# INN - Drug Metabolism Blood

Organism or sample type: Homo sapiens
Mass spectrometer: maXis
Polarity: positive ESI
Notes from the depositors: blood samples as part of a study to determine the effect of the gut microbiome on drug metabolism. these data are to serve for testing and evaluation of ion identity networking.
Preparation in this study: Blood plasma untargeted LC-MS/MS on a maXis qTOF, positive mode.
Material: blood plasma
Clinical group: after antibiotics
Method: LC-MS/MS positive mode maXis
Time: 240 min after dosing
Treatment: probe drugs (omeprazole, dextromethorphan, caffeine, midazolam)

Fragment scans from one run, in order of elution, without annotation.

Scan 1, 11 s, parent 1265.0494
HIGH at m/z 644.012.
MID at m/z 644.074 / 645.008 / 1168.125.
LOW at m/z 600.797 / 641.766 / 643.907 / 646.017 / 823.705 / 849.088 / 898.108 / 957.177 / 1054.391 / 1054.686 / 1068.492 / 1126.857 / 1206.429 / 1210.619.

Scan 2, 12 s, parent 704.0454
HIGH at m/z 644.009.
MID at m/z 645.017.
LOW at m/z 220.931 / 232.933 / 492.846 / 643.946 / 646.007.

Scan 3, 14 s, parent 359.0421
HIGH at m/z 359.042.
MID at m/z 269.047 / 301.034.
LOW at m/z 96.919 / 98.916 / 112.893 / 132.001 / 179.062 / 199.993 / 204.021 / 243.031 / 244.862 / 255.032 / 271.056 / 287.063 / 300.991 / 309.932 / 315.070.

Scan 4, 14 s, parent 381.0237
HIGH at m/z 203.052 / 381.027.
MID at m/z 80.946 / 164.926 / 206.897 / 207.014.
LOW at m/z 82.944 / 114.886 / 191.034 / 200.857 / 202.002 / 203.001 / 213.026 / 254.826 / 264.909 / 309.040 / 322.770 / 337.066.

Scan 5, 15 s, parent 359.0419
HIGH at m/z 359.043.
MID at m/z 269.046.
LOW at m/z 146.019 / 160.031 / 187.054 / 199.988 / 204.020 / 205.022 / 226.006 / 255.030 / 257.050 / 270.051 / 270.983 / 287.058 / 301.036 / 302.039 / 315.048 / 323.014.

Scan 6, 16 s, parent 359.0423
HIGH at m/z 359.043.
MID at m/z 269.046.
LOW at m/z 112.895 / 132.003 / 134.018 / 138.052 / 146.013 / 199.991 / 204.020 / 228.017 / 255.031 / 257.040 / 270.049 / 287.057 / 301.036 / 302.040 / 310.159 / 315.056.

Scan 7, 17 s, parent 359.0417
HIGH at m/z 359.041.
MID at m/z 269.046.
LOW at m/z 120.008 / 178.049 / 180.900 / 189.056 / 199.990 / 204.022 / 205.012 / 226.004 / 237.002 / 256.032 / 257.047 / 287.055 / 287.779 / 301.037 / 315.054 / 333.015.

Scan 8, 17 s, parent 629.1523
HIGH at m/z 337.061.
MID at m/z 315.079 / 338.063.
LOW at m/z 629.151.

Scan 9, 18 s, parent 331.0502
HIGH at m/z 331.052.
MID at m/z 225.054 / 243.060 / 287.049.
LOW at m/z 82.944 / 98.917 / 123.011 / 150.058 / 150.938 / 153.074 / 182.010 / 195.043 / 203.054 / 207.044 / 251.023 / 269.042 / 305.066 / 329.155.

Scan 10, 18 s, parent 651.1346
HIGH at m/z 315.078 / 359.042.
MID at m/z 360.043 / 651.134.
LOW at m/z 269.043 / 316.081.

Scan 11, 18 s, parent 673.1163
HIGH at m/z 315.080 / 337.060 / 381.023 / 673.116.
LOW at m/z 202.821 / 203.080 / 204.019 / 316.084 / 338.068 / 359.039 / 382.026 / 396.990 / 403.006 / 418.979 / 454.951 / 456.938 / 460.971 / 522.964.

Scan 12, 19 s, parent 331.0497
HIGH at m/z 331.051.
MID at m/z 287.054 / 305.064.
LOW at m/z 181.067 / 199.072 / 203.051 / 217.082 / 225.051 / 243.062 / 244.076 / 261.077 / 265.016 / 269.047 / 274.952 / 287.283 / 288.056 / 289.037 / 306.067.

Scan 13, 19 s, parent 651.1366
HIGH at m/z 315.079 / 359.043.
MID at m/z 316.082 / 360.046 / 651.136.
LOW at m/z 269.043 / 337.056.

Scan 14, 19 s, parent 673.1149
HIGH at m/z 337.061 / 673.118.
MID at m/z 315.080 / 316.085 / 338.060 / 359.039 / 381.023.
LOW at m/z 194.031 / 219.030 / 314.206 / 382.023 / 396.998 / 434.955 / 454.953 / 494.970 / 546.857 / 558.490 / 620.027.

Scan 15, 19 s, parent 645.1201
HIGH at m/z 353.031.
MID at m/z 315.077 / 354.030 / 355.033 / 645.117.
LOW at m/z 203.052 / 337.059.

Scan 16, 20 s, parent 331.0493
HIGH at m/z 331.051.
MID at m/z 243.066 / 305.070.
LOW at m/z 97.989 / 98.916 / 116.005 / 120.011 / 126.023 / 151.982 / 208.013 / 225.076 / 249.997 / 263.024 / 269.041 / 270.043 / 287.051 / 288.059 / 289.060.

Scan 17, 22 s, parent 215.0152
HIGH at m/z 215.015.
MID at m/z 132.103 / 189.087.
LOW at m/z 86.096 / 102.052 / 171.075.

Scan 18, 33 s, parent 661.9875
HIGH at m/z 659.985.
MID at m/z 565.945 / 622.029.
LOW at m/z 203.050 / 369.006 / 413.882 / 427.849 / 500.946 / 532.862 / 561.902 / 606.912.

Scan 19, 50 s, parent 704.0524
HIGH at m/z 644.012.
MID at m/z 83.022 / 645.009 / 646.019.
LOW at m/z 197.079 / 602.031 / 643.932 / 700.002.

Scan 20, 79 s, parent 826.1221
HIGH at m/z 622.028.
MID at m/z 188.069 / 205.097 / 644.017.
LOW at m/z 143.067 / 209.084 / 222.833 / 290.990 / 379.316 / 388.999 / 528.960 / 537.077 / 540.006 / 582.983 / 619.972 / 707.607 / 728.880 / 816.948.

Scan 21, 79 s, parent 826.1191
HIGH at m/z 622.027.
MID at m/z 188.075 / 205.096 / 623.031 / 644.018.
LOW at m/z 249.013 / 249.059 / 290.931 / 465.985 / 477.985 / 511.784 / 540.009 / 622.108 / 624.040 / 648.945 / 673.917 / 753.809 / 760.908.

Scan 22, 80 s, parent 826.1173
HIGH at m/z 622.030.
MID at m/z 188.068 / 205.097 / 623.036.
LOW at m/z 206.098 / 226.972 / 546.926 / 639.492 / 671.272 / 678.052 / 705.999 / 753.596 / 753.992.

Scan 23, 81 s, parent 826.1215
HIGH at m/z 622.028.
MID at m/z 188.070 / 205.094 / 623.035 / 644.000 / 670.666.
LOW at m/z 206.101 / 327.073 / 396.021 / 456.005 / 539.989 / 548.998 / 621.962 / 624.045 / 651.815 / 707.454 / 721.135 / 777.816.

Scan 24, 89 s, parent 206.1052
HIGH at m/z 188.069.
MID at m/z 146.059 / 189.072.
LOW at m/z 144.079 / 159.091 / 170.058.

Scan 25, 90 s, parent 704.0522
HIGH at m/z 644.014.
MID at m/z 645.014 / 646.023.
LOW at m/z 695.009.

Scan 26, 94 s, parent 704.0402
HIGH at m/z 644.008.
MID at m/z 645.014 / 646.018.
LOW at m/z 591.376 / 602.040 / 622.029.

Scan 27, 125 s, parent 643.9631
HIGH at m/z 354.898 / 360.770 / 392.982 / 476.725 / 544.830 / 546.854 / 570.161 / 584.903 / 602.019 / 641.473.

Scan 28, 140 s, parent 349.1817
HIGH at m/z 349.182.
MID at m/z 262.990 / 295.978.
LOW at m/z 182.080 / 211.088 / 227.085 / 230.958 / 232.985 / 244.096 / 244.980 / 266.909 / 269.023 / 276.953 / 287.108 / 296.040 / 299.001 / 305.063.

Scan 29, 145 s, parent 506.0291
HIGH at m/z 159.089 / 506.030.
MID at m/z 159.068 / 160.090 / 175.118 / 196.129 / 311.210 / 339.125 / 416.231 / 426.901 / 429.765 / 435.267 / 446.864 / 457.847 / 459.227 / 459.261 / 488.251 / 501.529.

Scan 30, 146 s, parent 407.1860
HIGH at m/z 407.189.
MID at m/z 80.948 / 159.088.
LOW at m/z 129.100 / 158.090 / 182.058 / 248.093 / 259.055 / 276.084 / 288.208 / 307.041 / 324.904 / 338.971 / 345.202 / 346.120 / 347.124 / 351.099 / 369.960.

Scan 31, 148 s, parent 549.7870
HIGH at m/z 549.787.
MID at m/z 110.070.
LOW at m/z 80.946 / 111.069 / 112.083 / 138.066 / 156.112 / 175.118 / 190.024 / 195.087 / 271.187 / 274.182 / 279.123 / 296.159 / 306.115 / 324.143 / 325.109 / 489.330.

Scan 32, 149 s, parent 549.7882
HIGH at m/z 549.789.
MID at m/z 110.069 / 138.065 / 296.142 / 324.143.
LOW at m/z 159.090 / 215.116 / 217.073 / 281.130 / 288.201 / 309.202 / 316.123 / 351.163 / 378.046 / 407.438 / 525.834 / 540.211 / 541.283.

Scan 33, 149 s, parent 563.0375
HIGH at m/z 293.015.
MID at m/z 294.012 / 295.011 / 311.028 / 413.994.
LOW at m/z 199.951 / 213.982 / 217.073 / 271.028 / 276.143 / 293.199 / 314.986 / 384.878 / 405.828 / 426.731 / 451.890 / 459.879 / 480.947.

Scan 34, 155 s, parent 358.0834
HIGH at m/z 358.080.
MID at m/z 137.005 / 149.063 / 180.029 / 194.932 / 212.035 / 213.107 / 230.119 / 255.032 / 299.070 / 325.112.
LOW at m/z 179.024 / 192.006 / 237.083 / 298.996 / 310.081 / 326.066 / 345.048.

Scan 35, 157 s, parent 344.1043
HIGH at m/z 344.101.
LOW at m/z 98.947 / 133.925 / 165.023 / 166.083 / 193.040 / 227.079 / 228.929 / 229.221 / 263.061 / 273.716 / 285.119 / 289.988 / 296.100 / 311.124 / 312.122 / 320.935 / 326.081.

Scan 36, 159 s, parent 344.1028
HIGH at m/z 344.105.
LOW at m/z 80.946 / 85.026 / 145.045 / 152.066 / 180.032 / 198.054 / 231.032 / 263.050 / 265.084 / 276.951 / 278.107 / 282.219 / 298.106 / 302.963 / 313.139 / 316.977 / 327.207.

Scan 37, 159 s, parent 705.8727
HIGH at m/z 644.006.
MID at m/z 594.649 / 643.956 / 645.011.
LOW at m/z 90.976 / 143.053 / 296.193 / 317.051 / 341.192 / 344.126 / 418.007 / 454.818 / 459.944 / 533.938 / 548.577 / 568.846 / 686.134 / 699.257.

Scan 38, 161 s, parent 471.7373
HIGH at m/z 86.096 / 132.102.
MID at m/z 159.092 / 173.079 / 175.030 / 203.899 / 217.097 / 245.184 / 253.094 / 296.141 / 320.941 / 324.132 / 327.144 / 368.819 / 397.183 / 397.675 / 412.163 / 435.206.

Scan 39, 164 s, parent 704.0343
HIGH at m/z 644.011.
MID at m/z 701.395 / 702.392.
LOW at m/z 80.947 / 330.891 / 379.164 / 389.009 / 449.956 / 559.877 / 567.075 / 645.009 / 646.034 / 646.530.

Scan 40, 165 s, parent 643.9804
HIGH at m/z 90.973 / 251.214 / 353.012 / 381.001 / 382.904 / 412.906 / 442.956 / 446.799 / 483.339 / 494.866 / 501.877 / 518.011 / 602.041 / 604.047 / 640.323 / 640.883 / 641.019.

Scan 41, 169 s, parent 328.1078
HIGH at m/z 328.113.
MID at m/z 80.949 / 170.066 / 224.045 / 313.082.
LOW at m/z 173.080 / 252.106 / 268.924 / 270.141 / 270.208 / 273.187.

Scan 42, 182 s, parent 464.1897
HIGH at m/z 203.067 / 288.155 / 464.185.
MID at m/z 285.174 / 289.173 / 330.170 / 351.058.
LOW at m/z 137.059 / 151.043 / 192.105 / 246.921 / 265.137 / 337.251 / 340.844 / 358.830 / 360.984 / 366.834 / 366.894.

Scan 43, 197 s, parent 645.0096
HIGH at m/z 82.944 / 111.080 / 174.875 / 212.942 / 228.891 / 293.032 / 336.010 / 337.254 / 346.836 / 440.844 / 440.886 / 492.787 / 492.860 / 526.603 / 539.217 / 586.124 / 637.006 / 645.005.

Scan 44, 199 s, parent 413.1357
HIGH at m/z 142.936.
MID at m/z 160.949 / 413.138.
LOW at m/z 267.119 / 267.764 / 272.209 / 341.048 / 373.013.

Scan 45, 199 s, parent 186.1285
HIGH at m/z 127.095 / 145.104 / 163.113 / 186.128.
MID at m/z 99.062 / 121.065 / 144.990 / 147.107 / 181.040 / 181.120.
LOW at m/z 77.006 / 117.092.

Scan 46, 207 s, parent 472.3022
HIGH at m/z 472.297.
MID at m/z 172.038 / 225.039 / 377.141 / 389.043 / 393.398 / 430.178.
LOW at m/z 233.188 / 275.134 / 354.093 / 366.867 / 370.778 / 372.153 / 391.939 / 429.168 / 431.887 / 438.970.

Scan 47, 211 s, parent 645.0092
HIGH at m/z 117.000 / 149.013 / 174.874 / 214.167 / 236.864 / 387.083 / 413.312 / 447.964 / 467.144 / 497.148 / 510.893 / 517.009 / 518.977 / 547.816 / 559.200 / 586.967 / 645.006.
MID at m/z 414.299.

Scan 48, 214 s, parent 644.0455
HIGH at m/z 82.948 / 244.967 / 247.851 / 284.228 / 299.133 / 306.748 / 340.943 / 380.884 / 413.302 / 472.962 / 477.126 / 487.024 / 487.807 / 490.991 / 512.020 / 605.788 / 641.002 / 641.291.

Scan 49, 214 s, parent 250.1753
HIGH at m/z 250.178.
LOW at m/z 85.095 / 101.059 / 164.936 / 167.085 / 170.932 / 186.921 / 202.986 / 227.033.

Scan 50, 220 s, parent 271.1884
HIGH at m/z 271.189.
MID at m/z 81.070 / 85.102 / 177.032 / 195.145 / 213.187 / 232.141 / 251.178 / 266.912.
LOW at m/z 242.076.

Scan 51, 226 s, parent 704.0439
HIGH at m/z 644.010.
MID at m/z 560.968 / 646.410.
LOW at m/z 148.966 / 182.890 / 288.209 / 360.964 / 420.135 / 447.037 / 527.669 / 558.261 / 593.789 / 604.793 / 637.897 / 639.297 / 645.021 / 652.734 / 683.537.

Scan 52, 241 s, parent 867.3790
HIGH at m/z 453.164.
MID at m/z 454.167 / 455.160.
LOW at m/z 190.868 / 202.914 / 318.169 / 437.192 / 438.194 / 453.108 / 592.980 / 722.966 / 730.195 / 767.781 / 825.815.

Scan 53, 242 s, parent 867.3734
HIGH at m/z 453.165.
MID at m/z 454.169 / 455.177.
LOW at m/z 146.934 / 186.953 / 251.121 / 261.133 / 321.114 / 398.817 / 437.204 / 453.064 / 464.899 / 540.360 / 595.128 / 730.597 / 755.175 / 769.580 / 803.301.

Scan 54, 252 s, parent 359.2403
HIGH at m/z 359.240.
LOW at m/z 146.112 / 185.059 / 196.842 / 204.138 / 206.890 / 217.119 / 229.187 / 247.170 / 259.928 / 275.078 / 280.899 / 280.949 / 298.162 / 348.004.

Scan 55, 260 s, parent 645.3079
HIGH at m/z 181.076 / 256.814 / 287.138 / 304.954 / 314.120 / 335.152 / 339.040 / 371.147 / 386.783 / 395.208 / 436.729 / 507.959 / 523.607 / 564.687 / 583.918 / 584.878 / 598.113 / 645.301.

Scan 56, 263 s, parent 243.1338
HIGH at m/z 243.134.
MID at m/z 181.780 / 239.059.

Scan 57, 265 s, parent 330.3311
HIGH at m/z 330.335.
MID at m/z 237.098 / 247.117 / 312.341.
LOW at m/z 80.944 / 125.060 / 135.003 / 157.124 / 174.049 / 189.009 / 194.935 / 230.105 / 256.937.

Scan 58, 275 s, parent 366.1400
HIGH at m/z 96.086 / 165.087 / 183.899 / 255.128 / 304.830 / 306.874 / 326.868 / 366.135.

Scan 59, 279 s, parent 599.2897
HIGH at m/z 313.154.
MID at m/z 226.103 / 285.162.
LOW at m/z 183.093 / 217.861 / 219.887 / 222.082 / 236.104 / 267.226 / 299.149 / 301.176 / 314.158 / 418.739 / 425.671 / 443.916 / 454.161 / 503.263 / 557.005.

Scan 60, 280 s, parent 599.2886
HIGH at m/z 313.154.
MID at m/z 224.114 / 283.271 / 314.154 / 318.790 / 329.940.
LOW at m/z 214.889 / 219.004 / 263.161 / 319.216 / 341.303 / 358.800 / 359.031 / 369.275 / 384.798 / 421.268 / 522.268 / 547.281.

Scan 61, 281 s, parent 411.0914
HIGH at m/z 411.095.
MID at m/z 80.947 / 294.801 / 303.263 / 304.928 / 358.136 / 387.850.
LOW at m/z 82.023 / 233.225 / 254.137 / 365.837 / 372.152 / 409.257.

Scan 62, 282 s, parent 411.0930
HIGH at m/z 411.089.
MID at m/z 209.116.
LOW at m/z 179.066 / 179.179 / 216.924 / 264.260 / 279.155 / 282.994 / 285.180 / 341.162 / 345.211 / 345.258 / 354.288 / 357.271 / 386.849 / 409.369.

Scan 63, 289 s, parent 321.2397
HIGH at m/z 321.237.
MID at m/z 319.229.
LOW at m/z 80.949 / 247.125 / 258.919 / 274.179 / 283.260 / 301.162.

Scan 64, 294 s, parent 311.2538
HIGH at m/z 311.254.
MID at m/z 117.073 / 267.905 / 309.128.
LOW at m/z 77.004 / 183.238 / 225.955 / 252.800 / 252.871 / 268.865 / 292.230 / 309.288.

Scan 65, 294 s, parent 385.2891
HIGH at m/z 385.292.
MID at m/z 80.945 / 277.150 / 369.011.
LOW at m/z 150.851 / 240.023 / 263.039 / 342.053 / 349.320 / 383.343.

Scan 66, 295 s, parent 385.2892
HIGH at m/z 385.291.
MID at m/z 97.064 / 125.132 / 373.841.
LOW at m/z 109.100 / 135.000 / 163.055 / 224.152 / 272.853 / 305.251 / 319.305 / 322.886 / 324.263 / 335.343 / 336.267 / 337.197 / 342.328 / 351.320.

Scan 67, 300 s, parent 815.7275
HIGH at m/z 184.069.
MID at m/z 86.094 / 671.677.
LOW at m/z 158.006 / 167.035 / 342.216 / 353.260 / 388.023 / 388.723 / 393.296 / 414.813 / 427.085 / 428.276 / 507.247 / 517.294 / 573.352 / 668.577 / 765.461.

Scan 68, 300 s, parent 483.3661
HIGH at m/z 481.346.
MID at m/z 325.258 / 339.249 / 359.775 / 373.210 / 449.371 / 480.367.
LOW at m/z 187.929 / 227.172 / 272.203 / 287.179 / 292.209 / 294.158 / 299.260 / 371.170 / 405.956 / 447.250 / 451.277.

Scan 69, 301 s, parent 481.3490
HIGH at m/z 481.350.
MID at m/z 479.334.
LOW at m/z 128.954 / 194.163 / 226.944 / 293.088 / 299.256 / 313.222 / 315.908 / 331.928 / 338.226 / 339.240 / 396.249 / 423.340 / 425.299 / 429.357 / 436.344 / 467.359.

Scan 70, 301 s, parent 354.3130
HIGH at m/z 313.292 / 331.299.
MID at m/z 75.025 / 77.005 / 99.062 / 117.072 / 121.062 / 129.074 / 131.086 / 135.086 / 139.076 / 147.083 / 158.958 / 267.251 / 289.261 / 295.274 / 332.302 / 352.357.

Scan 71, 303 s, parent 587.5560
HIGH at m/z 587.549.
MID at m/z 270.239 / 299.142 / 421.137 / 551.326 / 573.519 / 584.255 / 586.043.
LOW at m/z 184.903 / 331.163 / 435.369 / 456.388 / 459.319 / 485.343 / 507.303 / 529.328 / 549.320 / 573.472.

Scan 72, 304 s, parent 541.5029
HIGH at m/z 541.499.
MID at m/z 125.012.
LOW at m/z 236.830 / 273.176 / 280.087 / 315.155 / 315.199 / 332.305 / 376.307 / 427.329 / 478.314 / 479.989 / 482.070 / 498.288 / 505.279 / 506.149 / 516.420 / 521.420.

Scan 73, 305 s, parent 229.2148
HIGH at m/z 229.213.
MID at m/z 85.101 / 89.055 / 103.075.
LOW at m/z 83.048 / 93.070 / 109.097 / 131.106 / 145.123 / 173.057 / 175.152.

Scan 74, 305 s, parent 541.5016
HIGH at m/z 541.499.
MID at m/z 266.113 / 485.126 / 539.358.
LOW at m/z 193.082 / 215.035 / 244.232 / 251.097 / 279.879 / 284.096 / 311.258 / 372.744 / 374.966 / 392.955 / 428.303 / 492.244 / 523.514 / 539.403.
